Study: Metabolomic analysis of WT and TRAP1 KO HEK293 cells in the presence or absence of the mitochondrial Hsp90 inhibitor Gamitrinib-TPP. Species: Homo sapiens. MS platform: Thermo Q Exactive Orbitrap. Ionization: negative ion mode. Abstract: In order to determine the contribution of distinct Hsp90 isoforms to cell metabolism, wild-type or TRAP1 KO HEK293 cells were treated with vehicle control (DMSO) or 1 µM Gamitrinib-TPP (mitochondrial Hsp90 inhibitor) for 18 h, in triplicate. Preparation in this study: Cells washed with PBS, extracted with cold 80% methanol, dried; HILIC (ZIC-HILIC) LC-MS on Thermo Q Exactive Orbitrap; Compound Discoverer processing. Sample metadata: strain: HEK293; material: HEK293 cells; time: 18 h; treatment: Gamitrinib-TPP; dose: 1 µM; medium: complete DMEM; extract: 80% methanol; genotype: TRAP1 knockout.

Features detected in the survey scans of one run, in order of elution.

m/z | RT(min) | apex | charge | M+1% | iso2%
185.155 | 12.38 | 3.3e4 | - | - | -
161.036 | 12.38 | 2.8e4 | - | - | -
385.077 | 12.40 | 1.9e5 | - | - | -
174.100 | 12.40 | 1.8e5 | - | - | -
454.078 | 12.40 | 1.1e5 | - | - | -
506.156 | 12.40 | 4.8e4 | - | - | -
521.023 | 12.40 | 3.7e4 | - | - | -
307.997 | 12.40 | 3.2e4 | - | - | -
185.118 | 12.40 | 3.1e4 | - | - | -
210.017 | 12.42 | 1.4e5 | - | - | -
157.006 | 12.42 | 8.4e4 | - | - | -
618.100 | 12.42 | 7.3e4 | - | - | -
82.041 | 12.42 | 6.7e4 | - | - | -
487.010 | 12.42 | 6.0e4 | - | - | -
197.097 | 12.42 | 5.3e4 | - | - | -
140.047 | 12.42 | 4.0e4 | - | - | -
313.044 | 12.42 | 3.7e4 | - | - | -
155.035 | 12.42 | 3.1e4 | - | - | -
169.051 | 12.42 | 2.8e4 | - | - | -
149.061 | 12.42 | 2.6e4 | - | - | -
152.072 | 12.42 | 2.2e4 | - | - | -
843.154 | 12.45 | 1.3e5 | - | - | -
135.045 | 12.45 | 1.2e5 | - | - | -
665.120 | 12.45 | 7.7e4 | - | - | -
403.054 | 12.45 | 4.3e4 | - | - | -
698.055 | 12.45 | 4.1e4 | - | - | -
165.031 | 12.45 | 4.1e4 | - | - | -
152.035 | 12.45 | 4.0e4 | - | - | -
687.104 | 12.45 | 3.8e4 | - | - | -
643.137 | 12.45 | 3.7e4 | - | - | -
260.024 | 12.45 | 3.5e4 | - | - | -
129.970 | 12.45 | 3.5e4 | - | - | -
325.034 | 12.45 | 2.6e4 | - | - | -
180.030 | 12.45 | 2.5e4 | - | - | -
654.088 | 12.47 | 2.8e5 | 1 | 15 | -
211.026 | 12.47 | 2.6e5 | - | - | -
323.029 | 12.47 | 1.6e5 | - | - | -
865.137 | 12.47 | 1.4e5 | 1 | 19 | -
465.028 | 12.47 | 1.3e5 | - | - | -
154.015 | 12.47 | 8.5e4 | - | - | -
499.042 | 12.47 | 8.0e4 | - | - | -
174.026 | 12.47 | 7.8e4 | - | - | -
887.119 | 12.47 | 7.1e4 | - | - | -
120.020 | 12.47 | 6.5e4 | - | - | -
311.977 | 12.47 | 5.8e4 | - | - | -
111.031 | 12.47 | 3.8e4 | - | - | -
463.097 | 12.47 | 3.6e4 | - | - | -
679.174 | 12.47 | 3.1e4 | - | - | -
102.031 | 12.47 | 2.8e4 | - | - | -
289.995 | 12.49 | 1.6e5 | - | - | -
676.073 | 12.49 | 1.1e5 | - | - | -
248.984 | 12.49 | 5.4e4 | - | - | -
221.049 | 12.49 | 5.1e4 | - | - | -
909.101 | 12.49 | 4.3e4 | - | - | -
517.113 | 12.49 | 3.9e4 | - | - | -
193.015 | 12.49 | 3.0e4 | - | - | -
385.975 | 12.49 | 2.9e4 | - | - | -
344.039 | 12.51 | 2.9e5 | - | - | -
179.014 | 12.51 | 1.2e5 | - | - | -
189.040 | 12.51 | 6.7e4 | - | - | -
222.059 | 12.51 | 4.2e4 | - | - | -
145.026 | 12.51 | 3.3e4 | - | - | -
267.987 | 12.51 | 3.2e4 | - | - | -
247.984 | 12.53 | 1.2e5 | - | - | -
637.064 | 12.53 | 9.4e4 | - | - | -
391.059 | 12.53 | 9.2e4 | - | - | -
337.001 | 12.53 | 8.0e4 | - | - | -
351.016 | 12.53 | 6.3e4 | - | - | -
481.031 | 12.53 | 5.7e4 | - | - | -
459.021 | 12.53 | 5.2e4 | - | - | -
289.005 | 12.53 | 5.1e4 | - | - | -
186.041 | 12.53 | 5.0e4 | - | - | -
201.052 | 12.53 | 4.4e4 | - | - | -
169.062 | 12.53 | 4.3e4 | - | - | -
169.087 | 12.53 | 4.2e4 | - | - | -
134.028 | 12.53 | 4.1e4 | - | - | -
152.047 | 12.53 | 3.8e4 | - | - | -
448.113 | 12.53 | 3.5e4 | - | - | -
219.176 | 12.53 | 2.5e4 | - | - | -
314.014 | 12.55 | 2.1e5 | - | - | -
383.994 | 12.55 | 1.4e5 | - | - | -
365.983 | 12.55 | 1.2e5 | - | - | -
380.027 | 12.55 | 1.1e5 | - | - | -
504.000 | 12.55 | 9.9e4 | - | - | -
247.039 | 12.55 | 8.4e4 | - | - | -
198.958 | 12.55 | 7.5e4 | - | - | -
817.124 | 12.55 | 6.0e4 | - | - | -
314.003 | 12.55 | 4.9e4 | - | - | -
335.157 | 12.55 | 4.9e4 | - | - | -
290.003 | 12.55 | 3.9e4 | - | - | -
168.030 | 12.55 | 3.6e4 | - | - | -
297.153 | 12.55 | 3.4e4 | - | - | -
398.956 | 12.55 | 3.4e4 | - | - | -
183.041 | 12.55 | 3.3e4 | - | - | -
326.961 | 12.55 | 2.9e4 | - | - | -
201.017 | 12.55 | 2.4e4 | - | - | -
190.018 | 12.57 | 2.3e5 | - | - | -
260.089 | 12.57 | 1.9e5 | - | - | -
233.078 | 12.57 | 1.9e5 | - | - | -
338.989 | 12.57 | 1.2e5 | - | - | -
